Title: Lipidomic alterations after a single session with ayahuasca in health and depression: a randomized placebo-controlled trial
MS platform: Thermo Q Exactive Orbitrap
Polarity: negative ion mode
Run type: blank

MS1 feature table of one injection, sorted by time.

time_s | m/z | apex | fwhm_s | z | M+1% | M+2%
551 | 318.9953 | 3.0e5 | 26 | - | - | -
551 | 131.0713 | 1.6e5 | 26 | - | - | -
552 | 174.9925 | 2.4e5 | 27 | - | - | -
552 | 259.1552 | 1.8e5 | 9 | - | - | -
552 | 389.1815 | 1.7e5 | 9 | - | - | -
552 | 647.5113 | 1.7e5 | 7 | - | - | -
552 | 466.5767 | 1.5e5 | 6 | - | - | -
552 | 146.0247 | 2.1e5 | 25 | - | - | -
552 | 113.0608 | 1.9e5 | 16 | - | - | -
552 | 681.3027 | 1.7e5 | 5 | - | - | -
552 | 287.9114 | 1.6e5 | 6 | - | - | -
552 | 532.2863 | 1.5e5 | 5 | - | - | -
553 | 579.5351 | 2.2e5 | 31 | - | - | -
553 | 517.2799 | 1.3e5 | 5 | - | - | -
554 | 234.9757 | 1.8e5 | 4 | - | - | -
554 | 148.9701 | 2.0e5 | 12 | - | - | -
554 | 256.9460 | 1.9e5 | 28 | - | - | -
554 | 558.3029 | 1.7e5 | 25 | - | - | -
554 | 229.1442 | 1.2e5 | 4 | - | - | -
554 | 317.1969 | 1.2e5 | 13 | - | - | -
554 | 439.3805 | 1.0e5 | 7 | - | - | -
555 | 185.1183 | 3.7e5 | 6 | - | - | -
555 | 216.9177 | 2.0e5 | 6 | - | - | -
555 | 200.1738 | 2.0e5 | 62 | - | - | -
555 | 271.2281 | 1.9e5 | 25 | - | - | -
555 | 173.0818 | 1.8e5 | 24 | - | - | -
555 | 239.0960 | 1.7e5 | 4 | - | - | -
556 | 225.1133 | 1.7e5 | 26 | - | - | -
556 | 387.2028 | 1.6e5 | 15 | - | - | -
556 | 347.1715 | 1.6e5 | 9 | - | - | -
556 | 213.0154 | 1.5e5 | 11 | - | - | -
556 | 548.2972 | 1.5e5 | 3 | - | - | -
556 | 301.0773 | 1.3e5 | 7 | - | - | -
557 | 557.3005 | 4.5e5 | 97 | - | - | -
557 | 219.9991 | 1.1e5 | 4 | - | - | -
557 | 331.1764 | 2.0e5 | 13 | - | - | -
557 | 588.3068 | 1.9e5 | 36 | - | - | -
557 | 604.2530 | 1.3e5 | 4 | - | - | -
558 | 642.5424 | 2.7e5 | 8 | - | - | -
558 | 199.1340 | 2.0e5 | 38 | - | - | -
558 | 157.0506 | 1.8e5 | 26 | - | - | -
558 | 163.0400 | 1.6e5 | 11 | - | - | -
558 | 158.9889 | 1.2e5 | 7 | - | - | -
559 | 217.0134 | 4.1e5 | 4 | - | - | -
559 | 168.0197 | 2.1e5 | 15 | - | - | -
559 | 747.3301 | 2.0e5 | 15 | - | - | -
559 | 259.1189 | 1.9e5 | 9 | - | - | -
559 | 378.9849 | 1.3e5 | 6 | - | - | -
559 | 639.5684 | 4.2e5 | 10 | 1 | 45 | -
559 | 391.3157 | 1.9e5 | 10 | - | - | -
559 | 168.0302 | 1.5e5 | 11 | - | - | -
560 | 228.0454 | 4.4e5 | 47 | - | - | -
560 | 216.9943 | 4.0e5 | 9 | - | - | -
560 | 327.2539 | 1.8e5 | 33 | - | - | -
560 | 217.0899 | 1.7e5 | 4 | - | - | -
560 | 336.9097 | 1.6e5 | 9 | - | - | -
560 | 276.9313 | 9.9e4 | 4 | - | - | -
561 | 893.6107 | 3.7e5 | 34 | - | - | -
561 | 870.6224 | 2.6e5 | 37 | - | - | -
561 | 387.0259 | 2.0e5 | 9 | - | - | -
561 | 293.8911 | 1.5e5 | 8 | - | - | -
561 | 356.9649 | 1.3e5 | 10 | - | - | -
561 | 149.0607 | 1.1e5 | 10 | - | - | -
562 | 633.3258 | 2.0e5 | 7 | - | - | -
562 | 816.5760 | 1.9e5 | 9 | - | - | -
562 | 482.2976 | 1.7e5 | 13 | - | - | -
562 | 516.9354 | 1.5e5 | 7 | - | - | -
562 | 392.9060 | 1.0e5 | 4 | - | - | -
562 | 141.0112 | 3.3e5 | 12 | - | - | -
562 | 471.2919 | 2.7e5 | 8 | - | - | -
562 | 465.0405 | 2.3e5 | 18 | - | - | -
562 | 216.9177 | 2.1e5 | 13 | - | - | -
562 | 597.2184 | 1.9e5 | 23 | - | - | -
562 | 259.1552 | 1.9e5 | 6 | - | - | -
562 | 243.1602 | 1.8e5 | 7 | - | - | -
562 | 577.5206 | 1.4e5 | 7 | - | - | -
562 | 280.9740 | 1.3e5 | 4 | - | - | -
562 | 465.2340 | 1.3e5 | 6 | - | - | -
562 | 690.3657 | 1.2e5 | 6 | - | - | -
563 | 329.1606 | 2.3e5 | 10 | - | - | -
563 | 176.9810 | 2.1e5 | 14 | - | - | -
563 | 127.0401 | 1.7e5 | 20 | - | - | -
563 | 134.8652 | 1.7e5 | 5 | - | - | -
563 | 473.2798 | 1.6e5 | 10 | - | - | -
563 | 127.9966 | 1.4e5 | 4 | - | - | -
564 | 217.1080 | 1.8e5 | 17 | - | - | -
564 | 660.3458 | 1.8e5 | 10 | - | - | -
564 | 270.2522 | 1.4e5 | 8 | - | - | -
564 | 141.0921 | 1.4e5 | 5 | - | - | -
564 | 269.0130 | 1.3e5 | 6 | - | - | -
564 | 361.2239 | 1.2e5 | 9 | - | - | -
564 | 252.9787 | 1.9e5 | 39 | - | - | -
564 | 479.3749 | 1.8e5 | 11 | - | - | -
564 | 535.3857 | 1.7e5 | 28 | - | - | -
565 | 160.9739 | 1.5e5 | 9 | - | - | -
565 | 234.9758 | 1.4e5 | 26 | - | - | -
565 | 532.9817 | 1.1e5 | 4 | - | - | -
566 | 846.6205 | 1.6e5 | 8 | - | - | -
566 | 871.6259 | 1.5e5 | 21 | - | - | -
566 | 249.1497 | 1.4e5 | 8 | - | - | -
566 | 194.9886 | 1.3e5 | 3 | - | - | -
567 | 156.9441 | 2.0e5 | 9 | - | - | -
567 | 465.5700 | 2.0e5 | 11 | - | - | -
567 | 224.0233 | 1.7e5 | 35 | - | - | -
567 | 364.8890 | 1.7e5 | 24 | - | - | -
567 | 603.3059 | 1.6e5 | 14 | - | - | -
567 | 126.9872 | 1.5e5 | 7 | - | - | -
567 | 517.2796 | 1.5e5 | 7 | - | - | -
567 | 229.1445 | 1.4e5 | 8 | - | - | -
567 | 216.0044 | 1.2e5 | 5 | - | - | -
567 | 411.3482 | 1.2e5 | 12 | - | - | -
568 | 801.2624 | 2.3e5 | 18 | - | - | -
568 | 563.2832 | 2.0e5 | 16 | - | - | -
568 | 217.0174 | 1.9e5 | 21 | - | - | -
568 | 341.1962 | 1.8e5 | 16 | - | - | -
568 | 389.1819 | 1.6e5 | 26 | - | - | -
568 | 141.0245 | 1.6e5 | 9 | - | - | -
568 | 231.0874 | 1.6e5 | 18 | - | - | -
568 | 623.5618 | 1.3e5 | 6 | - | - | -
568 | 158.9889 | 1.1e5 | 5 | - | - | -
569 | 475.2545 | 1.6e5 | 14 | - | - | -
569 | 331.1766 | 1.5e5 | 16 | - | - | -
569 | 677.2908 | 1.3e5 | 9 | - | - | -
569 | 229.0447 | 1.2e5 | 11 | - | - | -
569 | 433.3172 | 1.1e5 | 5 | - | - | -
569 | 132.8679 | 2.4e5 | 41 | - | - | -
569 | 360.0169 | 2.2e5 | 35 | - | - | -
569 | 132.9235 | 1.9e5 | 16 | - | - | -
569 | 894.6145 | 1.2e5 | 7 | - | - | -
569 | 503.2861 | 1.1e5 | 8 | - | - | -
569 | 459.2613 | 1.1e5 | 6 | - | - | -
570 | 217.0138 | 4.3e5 | 7 | - | - | -
570 | 369.3011 | 1.6e5 | 18 | - | - | -
570 | 171.0664 | 1.6e5 | 10 | - | - | -
570 | 354.0139 | 1.1e5 | 20 | - | - | -
570 | 413.2196 | 1.1e5 | 6 | - | - | -
570 | 116.0798 | 1.0e5 | 6 | - | - | -
571 | 173.1183 | 1.9e5 | 44 | - | - | -
571 | 259.1188 | 1.5e5 | 32 | - | - | -
571 | 276.9314 | 1.4e5 | 28 | - | - | -
571 | 141.0534 | 1.3e5 | 15 | - | - | -
571 | 495.3429 | 2.6e5 | 6 | - | - | -
571 | 313.1295 | 1.6e5 | 12 | - | - | -
571 | 593.3162 | 1.5e5 | 14 | - | - | -
571 | 186.1136 | 1.3e5 | 8 | - | - | -
571 | 486.3101 | 1.2e5 | 5 | - | - | -
571 | 199.0529 | 1.0e5 | 7 | - | - | -
572 | 125.0972 | 2.0e5 | 31 | - | - | -
572 | 209.9341 | 1.5e5 | 31 | - | - | -
572 | 412.9511 | 1.4e5 | 8 | - | - | -
572 | 803.2632 | 1.4e5 | 8 | - | - | -
573 | 270.2523 | 1.1e5 | 4 | - | - | -
573 | 526.3314 | 1.1e5 | 9 | - | - | -
574 | 441.0183 | 2.1e5 | 52 | - | - | -
574 | 268.9015 | 1.8e5 | 11 | - | - | -
574 | 287.0447 | 1.8e5 | 39 | - | - | -
574 | 248.0800 | 1.7e5 | 35 | - | - | -
574 | 287.9117 | 1.6e5 | 16 | - | - | -
574 | 633.3258 | 1.6e5 | 10 | - | - | -
574 | 327.1451 | 1.5e5 | 3 | - | - | -
574 | 359.2078 | 1.5e5 | 6 | - | - | -
574 | 336.9645 | 1.4e5 | 4 | - | - | -
574 | 245.1032 | 1.3e5 | 21 | - | - | -
574 | 196.9943 | 1.3e5 | 11 | - | - | -
574 | 209.0044 | 1.7e5 | 6 | - | - | -
575 | 264.9461 | 1.8e5 | 29 | - | - | -
575 | 229.1080 | 1.6e5 | 8 | - | - | -
575 | 453.2997 | 1.5e5 | 4 | - | - | -
575 | 437.2760 | 1.4e5 | 8 | - | - | -
575 | 314.9156 | 1.3e5 | 14 | - | - | -
576 | 216.9883 | 1.8e5 | 5 | - | - | -
576 | 215.1289 | 1.8e5 | 54 | - | - | -
576 | 269.0132 | 1.6e5 | 16 | - | - | -
576 | 137.0246 | 1.4e5 | 6 | - | - | -
576 | 194.9888 | 1.1e5 | 4 | - | - | -
576 | 156.0049 | 1.0e5 | 15 | - | - | -
577 | 234.1580 | 2.5e5 | 33 | - | - | -
577 | 375.1662 | 2.0e5 | 33 | - | - | -
577 | 217.0871 | 1.9e5 | 15 | - | - | -
577 | 361.1869 | 1.8e5 | 30 | - | - | -
577 | 457.9988 | 1.8e5 | 24 | - | - | -
577 | 182.9886 | 1.6e5 | 25 | - | - | -
577 | 173.0455 | 1.4e5 | 11 | - | - | -
577 | 317.1968 | 1.2e5 | 16 | - | - | -
577 | 125.0432 | 1.0e5 | 7 | - | - | -
577 | 278.0008 | 1.9e5 | 31 | - | - | -
577 | 216.9161 | 1.7e5 | 5 | - | - | -
577 | 378.9849 | 1.7e5 | 26 | - | - | -
577 | 243.1601 | 1.5e5 | 39 | - | - | -
577 | 255.1238 | 1.4e5 | 9 | - | - | -
577 | 315.1814 | 1.3e5 | 7 | - | - | -
578 | 127.0400 | 1.8e5 | 21 | - | - | -
578 | 532.9819 | 1.7e5 | 14 | - | - | -
578 | 336.9516 | 1.0e5 | 10 | - | - | -
579 | 216.9922 | 4.7e5 | 42 | - | - | -
579 | 235.9537 | 3.8e5 | 47 | - | - | -
579 | 123.9020 | 2.1e5 | 51 | - | - | -
579 | 412.9504 | 1.3e5 | 4 | - | - | -
579 | 407.2650 | 1.1e5 | 13 | - | - | -
579 | 733.5659 | 1.0e5 | 6 | - | - | -
